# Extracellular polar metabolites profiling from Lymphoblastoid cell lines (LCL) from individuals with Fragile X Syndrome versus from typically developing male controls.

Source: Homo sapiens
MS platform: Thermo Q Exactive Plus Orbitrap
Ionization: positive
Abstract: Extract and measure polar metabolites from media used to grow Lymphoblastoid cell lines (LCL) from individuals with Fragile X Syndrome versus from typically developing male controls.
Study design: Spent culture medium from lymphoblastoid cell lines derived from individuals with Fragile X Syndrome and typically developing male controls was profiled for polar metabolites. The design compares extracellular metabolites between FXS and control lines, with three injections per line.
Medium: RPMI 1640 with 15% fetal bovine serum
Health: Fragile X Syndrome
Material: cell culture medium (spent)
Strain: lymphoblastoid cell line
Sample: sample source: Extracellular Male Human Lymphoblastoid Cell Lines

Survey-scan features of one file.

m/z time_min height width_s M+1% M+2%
74.097 8.50 1.1e7 4 - -
155.043 8.50 1.4e6 14 4 -
250.051 8.50 7.8e5 33 9 9
178.058 8.50 4.9e5 20 - -
177.025 8.52 9.3e5 12 - -
131.053 8.57 1.0e6 9 - -
90.055 8.59 5.6e5 10 - -
104.071 8.62 1.1e6 9 - -
102.055 8.64 1.7e6 6 - -
249.095 8.64 1.3e6 14 9 -
115.123 8.67 2.7e6 84 - -
227.114 8.69 1.5e7 11 10 -
118.061 8.69 3.1e6 6 - -
175.071 8.69 2.3e6 13 7 -
210.087 8.69 7.6e5 13 10 -
87.044 8.69 4.2e5 13 - -
339.064 8.71 4.1e5 16 - -
74.097 8.74 1.1e7 22 - -
242.077 8.74 3.3e6 11 10 -
72.081 8.74 2.3e6 24 - -
129.066 8.74 1.6e6 9 - -
317.082 8.74 7.1e5 14 - -
156.077 8.76 2.4e7 22 7 -
84.045 8.76 2.1e7 9 5 -
110.071 8.76 8.2e6 22 5 -
131.053 8.76 2.0e6 13 - -
192.024 8.76 1.2e6 17 6 -
365.105 8.76 7.6e5 29 15 -
95.061 8.76 5.7e5 54 - -
170.042 8.76 4.5e5 14 - -
148.060 8.78 7.0e7 13 0 1
102.055 8.78 6.6e6 13 4 -
149.064 8.78 3.9e6 13 2 -
87.092 8.78 8.6e5 81 - -
106.050 8.78 6.1e5 14 - -
351.033 8.78 4.8e5 14 - -
124.087 8.78 4.7e5 46 - -
118.061 8.81 8.6e6 11 3 -
329.148 8.81 4.0e5 13 - -
199.044 8.86 1.3e6 13 6 -
113.071 8.86 9.0e5 14 6 -
159.076 8.88 8.9e6 13 6 -
176.103 8.88 7.2e6 13 6 1
198.085 8.88 4.5e6 14 7 -
184.073 8.88 4.2e6 13 6 -
70.066 8.88 6.1e5 29 - -
98.097 8.88 5.7e5 146 - -
214.059 8.90 5.3e5 14 - -
88.076 8.93 6.7e6 6 - -
134.045 8.93 1.3e6 12 5 -
162.076 8.93 5.4e5 14 - -
164.074 8.98 8.0e5 13 10 -
178.008 8.98 5.6e5 13 - -
276.119 9.15 4.7e5 13 8 -
74.097 9.20 1.2e7 12 - -
111.092 9.22 1.6e6 9 - -
118.086 9.24 7.6e5 15 - -
123.040 9.29 1.5e6 79 - -
88.076 9.34 6.3e6 9 - -
263.013 9.39 4.2e6 10 6 8
87.092 9.39 8.1e5 23 - -
284.995 9.39 7.1e5 13 10 8
285.020 9.39 5.5e5 13 9 11
278.987 9.39 4.8e5 9 - -
337.977 9.39 4.2e5 13 - -
241.031 9.41 1.5e7 13 6 9
104.107 9.41 4.8e6 7 - -
118.086 9.44 1.1e6 15 - -
96.081 9.46 1.4e6 35 - -
88.076 9.49 6.4e6 9 - -
104.107 9.51 1.1e7 6 - -
88.076 9.53 6.5e6 9 - -
305.097 9.53 1.4e6 10 13 -
438.842 9.63 5.1e5 16 - -
461.918 9.63 4.4e5 14 - -
130.050 9.68 1.4e6 39 - -
148.060 9.68 7.8e5 19 - -
74.097 9.70 1.3e7 7 5 -
118.086 9.73 6.0e5 14 - -
74.097 9.75 1.3e7 27 5 -
105.104 9.75 4.3e5 9 - -
104.103 9.77 7.8e5 16 - -
218.124 9.77 7.6e5 14 7 -
114.091 9.80 1.1e6 180 8 -
132.102 9.82 8.3e5 103 - -
96.081 9.85 1.2e6 10 - -
131.118 9.85 4.4e5 26 - -
104.107 9.92 2.3e8 16 6 -
105.104 9.92 8.6e5 10 - -
104.104 9.97 1.6e6 19 - -
104.113 9.97 4.3e5 12 - -
104.111 9.99 1.4e6 13 - -
104.112 9.99 7.1e5 13 - -
104.096 9.99 6.1e5 10 - -
104.101 9.99 5.6e5 14 - -
104.116 9.99 4.4e5 7 - -
104.115 9.99 4.4e5 10 - -
104.103 10.01 1.8e6 17 - -
122.071 10.01 1.3e6 10 - -
142.948 10.01 6.1e5 59 - -
104.117 10.01 4.6e5 14 - -
337.171 10.11 6.8e5 14 - -
74.097 10.13 1.3e7 6 5 -
88.076 10.13 6.4e6 10 - -
87.092 10.13 8.0e5 36 - -
115.123 10.18 2.4e6 28 - -
295.150 10.18 4.6e5 19 - -
122.071 10.21 2.3e6 28 7 -
265.111 10.23 4.6e6 31 13 5
88.076 10.25 6.5e6 22 - -
156.077 10.25 1.6e6 44 - -
144.048 10.25 9.4e5 29 - -
96.081 10.28 1.2e6 10 - -
105.111 10.33 1.5e6 6 - -
175.144 10.35 2.0e6 7 - -
87.092 10.38 7.1e5 13 - -
175.144 10.45 2.4e6 6 9 -
74.097 10.47 1.3e7 26 - -
115.123 10.52 2.2e6 12 - -
96.081 10.52 1.3e6 25 - -
132.102 10.52 6.6e5 163 - -
118.086 10.52 5.5e5 12 - -
88.076 10.55 6.6e6 15 - -
123.040 10.62 1.4e6 18 - -
203.150 10.64 1.2e7 16 9 -
87.092 10.64 7.3e5 12 - -
70.066 10.64 4.7e5 7 - -
115.123 10.72 2.2e6 39 - -
90.092 10.72 5.5e5 130 - -
118.086 10.74 6.8e5 25 - -
168.069 10.74 5.2e5 12 - -
74.097 10.77 1.2e7 9 - -
222.116 10.77 1.5e6 100 11 -
87.092 10.79 6.5e5 38 - -
214.091 10.79 5.0e5 23 8 -
189.090 10.89 8.2e5 16 5 6
74.097 10.98 1.1e7 9 5 -
111.092 10.98 1.1e6 7 - -
88.076 11.03 5.5e6 19 - -
104.107 11.10 3.7e6 7 - -
123.040 11.18 1.4e6 16 - -
123.040 11.28 1.4e6 20 13 -
104.107 11.30 2.7e6 9 - -
147.076 11.32 1.3e6 6 - -
130.050 11.32 1.1e6 6 - -
118.086 11.32 9.1e5 19 7 -
132.077 11.32 5.8e5 7 - -
189.160 11.37 4.0e6 16 10 -
70.066 11.40 1.8e6 9 - -
116.090 11.42 4.1e5 7 8 -
88.076 11.45 4.7e6 15 - -
657.234 11.49 4.3e5 45 - -
116.071 11.52 2.9e7 13 6 1
133.097 11.52 2.6e7 13 6 -
70.066 11.52 2.8e6 7 6 -
177.087 11.52 2.3e6 17 7 2
274.092 11.52 7.5e5 44 - -
177.061 11.54 7.9e5 23 6 -
97.076 11.54 6.7e5 26 5 -
115.087 11.57 1.0e7 20 5 -
155.079 11.57 7.5e5 19 - -
134.101 11.59 1.3e6 6 3 -
123.040 11.74 1.4e6 12 - -
74.097 11.79 8.9e6 7 6 -
88.076 11.79 4.7e6 10 - -
104.107 11.91 3.0e6 20 6 -
130.050 11.91 2.1e6 9 - -
118.086 11.91 1.7e6 9 - -
132.077 11.91 1.2e6 9 - -
147.076 11.91 1.1e6 9 - -
84.045 11.91 6.9e5 9 - -
139.123 11.91 6.1e5 67 - -
114.066 11.91 5.7e5 7 - -
88.076 11.93 5.6e6 16 - -
161.128 11.96 2.2e6 16 7 -
74.097 12.03 1.1e7 10 - -
74.097 12.18 1.1e7 6 - -
160.076 12.18 7.2e5 50 11 -
128.954 12.20 4.9e5 72 - -
88.076 12.23 5.2e6 9 - -
123.040 12.25 1.6e6 40 - -
147.113 12.37 2.4e6 6 - -
84.081 12.42 1.9e6 7 - -
74.097 12.44 1.2e7 16 - -
90.092 12.54 5.5e5 18 - -
123.040 12.57 1.6e6 15 - -
147.113 12.59 1.3e7 17 0 -
130.086 12.59 9.9e6 17 7 1
84.081 12.59 4.7e6 16 6 -
148.116 12.59 7.8e5 17 7 -
191.102 12.59 6.2e5 17 9 -
191.076 12.59 5.7e5 19 7 -
129.102 12.59 5.4e5 20 7 -
234.077 12.61 4.3e5 28 - -
88.076 12.69 5.1e6 10 - -
74.097 12.71 1.2e7 12 - -
123.040 12.78 1.6e6 39 14 -
70.066 12.86 4.3e5 6 - -
75.100 12.88 6.3e5 67 - -
158.092 12.91 1.1e6 7 - -
130.097 12.93 1.5e6 14 - -
70.066 12.95 4.9e5 6 - -
72.081 12.98 1.2e6 19 - -
75.100 12.98 6.5e5 30 - -
139.123 12.98 4.8e5 54 - -
90.092 13.00 6.9e5 39 - -
219.083 13.00 6.6e5 35 - -
88.076 13.03 6.0e6 23 - -
175.113 13.05 8.8e5 26 - -
197.101 13.07 2.0e6 30 - -
130.097 13.07 2.0e6 29 6 -
386.206 13.07 8.9e5 25 15 5
175.119 13.10 1.5e8 26 7 -
88.076 13.10 6.0e6 23 - -
219.108 13.10 3.9e6 22 10 -
158.092 13.10 2.1e6 14 8 -
116.071 13.10 1.8e6 10 6 -
371.212 13.10 1.5e6 19 13 -
349.230 13.10 1.5e6 17 13 -
176.116 13.12 2.3e6 26 6 2
115.123 13.15 1.6e6 101 - -
70.066 13.15 6.2e5 22 - -
100.112 13.15 4.2e5 35 - -
116.071 13.17 1.7e6 14 7 -
74.097 13.24 1.4e7 29 - -
88.076 13.24 5.6e6 9 - -
112.087 13.24 6.8e5 16 - -
74.097 13.32 1.2e7 7 - -
127.098 13.36 5.3e5 47 - -
88.076 13.56 5.7e6 12 - -
123.040 13.58 1.7e6 16 - -
189.134 13.58 1.4e6 20 9 -
72.081 13.61 1.2e6 123 - -
88.076 13.63 5.7e6 6 - -
112.087 13.66 1.3e6 25 6 -
125.071 13.68 4.1e5 57 - -
74.097 13.78 1.3e7 28 - -
123.040 13.78 1.6e6 10 - -
112.087 13.78 1.2e6 16 - -
90.092 13.80 6.2e5 31 - -
125.071 13.97 4.5e5 15 - -
100.112 14.00 4.3e5 22 - -
127.098 14.00 4.2e5 73 - -
74.097 14.02 1.3e7 13 - -
88.076 14.02 5.7e6 13 - -
88.076 14.07 5.9e6 15 - -
74.097 14.17 1.3e7 4 - -
112.087 14.22 9.1e5 9 - -
128.954 14.29 8.2e5 80 - -
88.076 14.41 5.8e6 18 - -
123.040 14.41 1.6e6 10 - -
74.097 14.44 1.3e7 6 - -
171.149 14.51 2.7e6 181 - -
123.040 14.65 1.6e6 13 - -
74.097 14.70 1.3e7 23 - -
100.112 14.70 4.4e5 41 - -
125.071 14.73 4.9e5 45 - -
128.953 14.75 8.0e5 6 - -
123.040 14.87 1.5e6 10 - -
100.112 14.92 4.6e5 44 - -
123.040 15.00 1.5e6 12 14 -
74.097 15.12 1.2e7 7 - -
123.055 15.19 4.3e5 67 - -
88.076 15.24 6.1e6 12 - -
88.076 15.46 6.1e6 26 - -
74.097 15.48 1.3e7 20 - -
83.061 15.48 4.3e5 238 - -
83.061 15.56 4.2e5 18 - -
74.097 15.68 1.3e7 12 - -
72.081 15.68 7.7e5 47 - -
100.112 15.80 4.4e5 29 - -
74.097 15.85 1.3e7 7 - -
88.076 15.85 6.0e6 7 - -
123.040 15.87 1.5e6 28 14 -
74.097 15.97 1.3e7 7 - -
114.092 16.07 1.1e6 283 - -
83.061 16.07 4.2e5 26 - -
74.097 16.09 1.4e7 23 - -
171.149 16.12 3.0e6 97 - -
74.097 16.14 1.3e7 6 - -
123.055 16.14 4.9e5 47 - -
100.112 16.24 4.6e5 15 - -
74.097 16.39 1.4e7 9 - -
171.149 16.39 3.0e6 15 - -
